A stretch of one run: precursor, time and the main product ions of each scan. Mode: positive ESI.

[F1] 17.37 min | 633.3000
• 277.180  100
• 187.128  97
• 295.192  95
• 267.203  82
• 295.203  71
• 249.185  70
• 262.151  63
• 195.133  61
• 133.077  59
• 237.185  59
• 265.181  55
• 193.118  43
• 175.130  41
• 239.202  39
• 391.213  36
• 277.198  32
• 193.127  28
• 239.126  27
• 313.205  26
• 265.192  26
• 225.148  24
• 141.085  24
• 277.212  23
• 237.761  23
• 252.966  22
• 152.077  22
• 243.161  18
• 513.248  17

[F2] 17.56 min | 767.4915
• 81.082  100
• 367.228  86
• 459.297  83
• 107.099  77
• 571.386  74
• 601.402  67
• 207.119  65
• 645.393  60
• 533.378  60
• 221.134  59
• 151.050  58
• 395.195  55
• 349.167  54
• 335.243  53
• 333.229  51
• 309.189  50
• 185.907  50
• 202.057  49
• 351.202  43
• 241.167  43
• 490.276  41
• 523.318  39
• 629.394  39
• 461.283  38
• 519.289  38
• 525.259  37
• 349.177  37
• 405.247  35

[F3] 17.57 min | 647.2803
• 253.180  100
• 179.103  86
• 355.704  72
• 209.115  62
• 281.177  57
• 319.158  56
• 329.239  56
• 391.180  55
• 113.073  51
• 465.220  41
• 182.122  36
• 201.109  35
• 253.197  32
• 329.253  31
• 525.235  24
• 299.184  24
• 209.126  23
• 233.154  21
• 299.194  17
• 174.820  15
• 465.234  15
• 391.201  15
• 124.129  14
• 179.128  13
• 355.741  13
• 73.930  13
• 391.216  11
• 361.194  11

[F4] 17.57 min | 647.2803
• 195.136  100
• 525.244  87
• 465.214  81
• 189.108  50
• 237.183  50
• 391.179  34
• 57.044  26
• 215.127  25
• 221.151  25
• 259.189  24
• 421.229  22
• 405.194  19
• 299.189  19
• 265.176  18
• 287.164  13
• 215.141  13
• 197.114  13
• 265.187  13
• 213.147  12
• 57.049  12
• 299.201  12
• 189.132  11
• 255.177  11
• 331.158  11
• 195.163  11
• 466.219  10
• 469.213  10
• 450.026  10

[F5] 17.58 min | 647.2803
• 287.161  100
• 391.180  85
• 465.215  72
• 97.080  49
• 201.113  46
• 215.123  45
• 196.143  44
• 195.136  44
• 391.191  44
• 105.047  39
• 57.043  37
• 187.094  36
• 95.099  36
• 273.207  34
• 163.092  32
• 211.169  30
• 265.180  25
• 525.241  25
• 195.149  24
• 465.234  23
• 196.157  23
• 215.136  23
• 273.218  22
• 391.825  22
• 291.166  21
• 107.098  20
• 223.132  19
• 57.050  19

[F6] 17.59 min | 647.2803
• 391.164  100
• 405.178  79
• 237.175  56
• 525.220  54
• 67.061  50
• 71.056  49
• 213.137  45
• 405.192  45
• 111.091  37
• 169.110  35
• 465.221  33
• 119.094  28
• 253.167  27
• 525.469  26
• 465.198  24
• 71.062  22
• 185.105  21
• 587.230  20
• 57.041  20
• 213.154  20
• 119.105  17
• 253.177  17
• 465.244  16
• 179.094  14
• 391.185  14
• 210.122  14
• 195.128  13
• 184.130  13

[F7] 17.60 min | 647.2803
• 525.222  100
• 166.107  97
• 195.129  90
• 391.161  69
• 257.160  66
• 151.085  59
• 209.107  56
• 287.152  56
• 184.099  54
• 159.055  54
• 99.054  49
• 223.125  47
• 135.125  46
• 151.095  33
• 237.170  33
• 223.157  31
• 209.116  27
• 265.168  25
• 166.131  24
• 331.146  22
• 525.259  21
• 99.061  21
• 135.141  20
• 223.134  18
• 211.051  17
• 213.135  16
• 391.201  14
• 195.158  14

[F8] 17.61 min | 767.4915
• 447.243  100
• 333.212  81
• 281.148  57
• 217.131  56
• 519.263  56
• 153.061  55
• 589.339  49
• 138.037  46
• 501.294  40
• 207.110  35
• 529.324  33
• 303.209  32
• 269.110  30
• 407.171  28
• 281.162  28
• 217.141  27
• 221.124  27
• 417.236  26
• 461.260  26
• 337.177  25
• 547.995  22
• 589.364  19
• 459.282  19
• 333.231  18
• 463.239  18
• 533.285  17
• 699.437  15
• 544.322  15

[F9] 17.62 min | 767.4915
• 519.291  100
• 277.161  77
• 79.028  68
• 211.078  66
• 162.119  65
• 389.255  59
• 573.369  59
• 305.161  58
• 445.285  56
• 421.243  53
• 458.295  44
• 173.111  43
• 541.384  43
• 475.305  42
• 393.247  39
• 311.169  38
• 679.380  37
• 559.359  36
• 211.088  35
• 423.256  35
• 447.262  35
• 411.262  35
• 335.171  34
• 531.287  33
• 452.297  31
• 589.416  30
• 597.371  30
• 295.173  29

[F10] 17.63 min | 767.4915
• 607.355  100
• 515.270  79
• 335.156  71
• 501.258  71
• 459.279  69
• 247.141  68
• 351.229  66
• 317.219  65
• 424.250  64
• 335.193  60
• 420.265  57
• 263.139  54
• 333.216  53
• 447.245  50
• 309.138  46
• 394.242  46
• 335.168  45
• 423.296  45
• 207.111  45
• 439.241  42
• 461.230  42
• 682.442  41
• 517.363  41
• 380.221  38
• 561.311  36
• 475.283  36
• 535.304  36
• 575.358  36

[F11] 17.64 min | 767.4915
• 153.069  100
• 447.266  87
• 289.163  80
• 627.384  71
• 557.410  68
• 587.386  67
• 233.134  65
• 363.203  55
• 499.327  52
• 573.374  50
• 153.080  49
• 599.387  48
• 627.408  45
• 333.226  42
• 459.241  41
• 699.486  41
• 519.290  40
• 233.143  39
• 391.235  39
• 587.574  37
• 317.163  34
• 557.426  34
• 138.046  33
• 267.139  31
• 294.162  31
• 558.330  30
• 459.256  28
• 333.238  28

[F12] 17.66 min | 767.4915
• 253.115  100
• 447.242  89
• 153.061  72
• 249.119  71
• 463.236  54
• 237.127  47
• 321.138  41
• 431.250  34
• 219.145  33
• 474.261  32
• 645.365  31
• 607.352  30
• 317.224  30
• 429.271  29
• 295.165  28
• 573.338  27
• 221.124  26
• 454.866  26
• 203.114  25
• 685.259  23
• 584.164  22
• 263.135  21
• 335.286  21
• 353.171  20
• 496.275  20
• 603.384  19
• 445.265  18
• 403.214  18

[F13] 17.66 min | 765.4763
• 198.068  100
• 477.268  45
• 199.153  44
• 447.261  43
• 263.147  42
• 109.115  35
• 389.195  31
• 695.457  29
• 557.305  28
• 323.204  28
• 421.249  28
• 265.164  25
• 131.102  24
• 407.265  24
• 593.363  23
• 477.287  22
• 349.231  22
• 198.092  20
• 349.189  19
• 389.215  17
• 391.275  16
• 695.478  16
• 557.323  16
• 677.382  15
• 593.380  15
• 541.301  14
• 334.168  13
• 407.278  13

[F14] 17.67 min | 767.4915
• 447.241  100
• 162.114  76
• 81.079  74
• 111.051  64
• 377.207  60
• 207.111  59
• 193.096  56
• 227.067  45
• 461.259  40
• 447.258  38
• 263.139  38
• 476.290  37
• 279.134  35
• 459.238  34
• 209.125  33
• 573.341  33
• 573.354  33
• 81.089  30
• 545.270  29
• 109.113  29
• 96.965  28
• 495.317  27
• 207.146  26
• 207.124  25
• 473.256  25
• 451.246  23
• 573.385  22
• 645.369  21

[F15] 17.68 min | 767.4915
• 447.241  100
• 422.270  65
• 79.024  63
• 335.159  60
• 607.353  59
• 405.236  56
• 431.247  52
• 79.062  47
• 489.276  46
• 568.244  39
• 451.230  38
• 405.250  33
• 504.561  31
• 224.110  27
• 335.173  27
• 263.136  27
• 79.034  26
• 350.116  25
• 235.104  25
• 474.266  25
• 233.126  25
• 333.214  23
• 547.350  22
• 389.212  21
• 79.070  21
• 474.374  21
• 511.567  20
• 70.084  18

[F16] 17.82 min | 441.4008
• 123.131  100
• 109.116  91
• 69.081  47
• 253.216  39
• 81.082  28
• 93.082  25
• 69.088  22
• 109.125  18
• 147.133  17
• 93.088  17
• 123.151  15
• 95.060  15
• 135.095  14
• 163.165  13
• 97.079  11
• 81.093  9
• 95.098  8
• 69.096  8
• 357.759  7
• 123.163  7
• 67.044  7
• 109.144  7
• 201.181  7
• 135.104  6
• 147.151  6
• 69.103  6
• 225.191  6
• 110.008  6

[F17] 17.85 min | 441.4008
• 95.099  100
• 67.064  72
• 69.081  61
• 55.029  44
• 67.070  40
• 147.133  39
• 121.116  34
• 55.065  33
• 173.148  27
• 95.108  24
• 52.897  17
• 79.066  16
• 135.137  15
• 119.101  14
• 161.147  13
• 109.116  13
• 69.097  12
• 239.200  10
• 161.946  10
• 69.089  9
• 159.135  9
• 149.147  9
• 273.285  8
• 59.060  8
• 147.156  8
• 161.023  8
• 95.119  8
• 79.072  8

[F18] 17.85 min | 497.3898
• 465.363  100
• 353.271  29
• 147.093  23
• 93.083  19
• 466.358  11
• 309.241  11
• 465.405  11
• 353.242  10
• 93.090  10
• 134.089  10
• 105.084  7
• 353.289  5
• 232.178  5
• 147.118  5
• 309.252  5
• 108.013  4
• 105.094  4
• 466.401  3
• 93.046  3
• 353.311  3
• 121.893  3
• 239.777  2
• 466.933  2
• 330.656  2

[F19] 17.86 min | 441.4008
• 69.081  100
• 93.083  75
• 107.098  67
• 109.115  45
• 123.132  38
• 133.117  32
• 91.066  32
• 119.100  23
• 69.088  20
• 67.065  16
• 269.253  16
• 203.199  16
• 107.111  14
• 95.098  13
• 105.084  13
• 79.066  12
• 185.150  12
• 133.126  11
• 157.118  10
• 149.151  10
• 269.269  8
• 67.072  8
• 109.103  8
• 81.082  8
• 123.152  8
• 187.165  7
• 185.163  7
• 159.134  6

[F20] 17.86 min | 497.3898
• 465.364  100
• 465.382  26
• 449.332  14
• 465.398  12
• 161.077  11
• 119.097  11
• 353.272  8
• 161.090  6
• 353.294  4
• 468.289  4
• 465.442  3
• 465.423  3
• 381.834  3
• 368.096  2
• 465.456  2
• 450.521  2
• 161.101  2

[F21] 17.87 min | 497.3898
• 465.361  100
• 79.067  12
• 353.270  11
• 465.400  11
• 247.295  7
• 472.173  6
• 465.420  6
• 449.328  5
• 389.065  4
• 121.037  3
• 324.889  3
• 247.305  3

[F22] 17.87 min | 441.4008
• 121.115  100
• 107.099  93
• 109.116  69
• 81.082  68
• 67.066  48
• 69.081  45
• 55.064  40
• 165.146  39
• 119.102  38
• 131.100  36
• 71.062  26
• 159.133  25
• 193.181  24
• 133.116  23
• 81.088  23
• 91.066  21
• 125.114  21
• 173.150  20
• 109.123  18
• 175.166  18
• 95.098  17
• 69.086  16
• 81.094  16
• 121.137  16
• 201.185  15
• 147.131  14
• 199.169  12
• 109.136  11

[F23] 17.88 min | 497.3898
• 465.343  100
• 465.361  26
• 199.158  20
• 353.257  16
• 199.082  11
• 245.126  8
• 117.042  8
• 133.072  8
• 465.388  8
• 464.340  6
• 225.136  6
• 465.403  5
• 464.363  4
• 242.134  4
• 353.280  4
• 465.549  4
• 353.270  4
• 323.201  3
• 466.450  3
• 491.372  3
• 225.154  3
• 242.147  3
• 133.104  3
• 465.416  3
• 463.911  3
• 88.109  2
• 412.323  2
• 117.057  2

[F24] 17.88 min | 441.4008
• 109.111  100
• 147.127  92
• 95.095  78
• 69.078  74
• 83.057  60
• 81.079  58
• 109.074  52
• 57.078  48
• 93.079  41
• 59.057  37
• 79.062  34
• 111.125  34
• 107.097  33
• 213.175  32
• 123.126  32
• 133.114  30
• 121.110  29
• 55.062  28
• 135.126  27
• 199.156  27
• 83.095  27
• 85.074  26
• 149.143  26
• 159.128  25
• 109.120  23
• 187.160  20
• 105.081  19
• 147.138  18

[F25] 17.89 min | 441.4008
• 81.080  100
• 109.112  92
• 93.079  65
• 107.095  62
• 133.112  56
• 69.079  54
• 119.096  43
• 67.064  41
• 203.193  33
• 135.129  33
• 55.062  32
• 157.115  24
• 91.065  24
• 243.188  20
• 99.091  19
• 147.131  19
• 95.094  18
• 133.122  17
• 135.138  17
• 93.088  17
• 145.110  16
• 159.125  15
• 123.129  12
• 67.071  12
• 68.067  11
• 107.115  11
• 227.191  10
• 119.116  10

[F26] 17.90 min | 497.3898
• 465.362  100
• 465.388  19
• 353.269  16
• 109.114  14
• 183.133  11
• 353.287  7
• 242.147  7
• 421.332  6
• 465.418  6
• 449.332  6
• 183.147  5
• 281.213  5
• 465.435  4
• 109.134  4
• 497.392  3
• 421.349  3
• 465.773  3
• 465.455  3
• 242.161  3
• 185.113  2
• 305.010  2
• 185.122  2
• 122.047  2

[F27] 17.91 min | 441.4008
• 109.116  100
• 93.084  57
• 121.117  55
• 149.150  50
• 81.082  43
• 83.098  33
• 105.085  26
• 69.081  25
• 267.232  24
• 149.162  22
• 95.100  20
• 145.118  20
• 161.150  20
• 199.166  17
• 109.125  17
• 321.284  16
• 121.129  12
• 203.197  12
• 119.099  11
• 81.092  11
• 217.214  10
• 105.094  9
• 175.164  9
• 149.112  9
• 161.159  8
• 110.118  8
• 107.108  8
• 83.114  6

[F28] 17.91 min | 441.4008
• 133.113  100
• 69.077  89
• 109.111  89
• 189.174  86
• 107.096  67
• 197.144  66
• 81.080  55
• 227.192  52
• 67.063  44
• 189.188  42
• 249.175  41
• 95.092  38
• 69.085  31
• 121.112  30
• 117.078  30
• 159.129  29
• 133.125  28
• 296.252  26
• 197.161  25
• 111.088  24
• 81.090  23
• 189.197  20
• 119.095  17
• 109.120  15
• 215.140  14
• 81.097  13
• 109.130  12
• 161.139  12

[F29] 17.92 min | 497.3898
• 465.361  100
• 57.081  32
• 465.382  28
• 439.345  16
• 323.222  14
• 465.403  11
• 269.209  10
• 309.215  10
• 439.359  10
• 323.241  7
• 160.898  6
• 465.429  5
• 353.263  5
• 358.033  5
• 484.353  4
• 108.058  4
• 465.444  3
• 160.911  3
• 327.251  3

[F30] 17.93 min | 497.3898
• 465.346  100
• 353.256  78
• 169.111  68
• 260.188  64
• 173.106  57
• 187.159  45
• 199.121  44
• 173.117  37
• 449.294  29
• 121.111  27
• 187.170  24
• 111.127  23
• 449.313  21
• 386.307  19
• 465.392  16
• 339.241  16
• 169.138  16
• 199.136  15
• 74.058  15
• 278.900  15
• 135.097  12
• 428.715  12
• 173.130  12
• 339.253  11
• 121.121  11
• 260.219  10
• 465.999  10
• 431.655  9

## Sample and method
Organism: Euphorbia pithyusa ssp. cupanii
MS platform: 6520 Quadrupole Time-of-Flight LC/MS
Preparation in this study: Extract of aerial parts and chromatographic fractions analysed by untargeted LC-MS/MS on an Agilent 6520 Q-TOF.
Material: aerial parts
Data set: Euphorbia pithyusa ssp. cupanii (plant) extract and fractions
Keywords: Euphorbia | plant
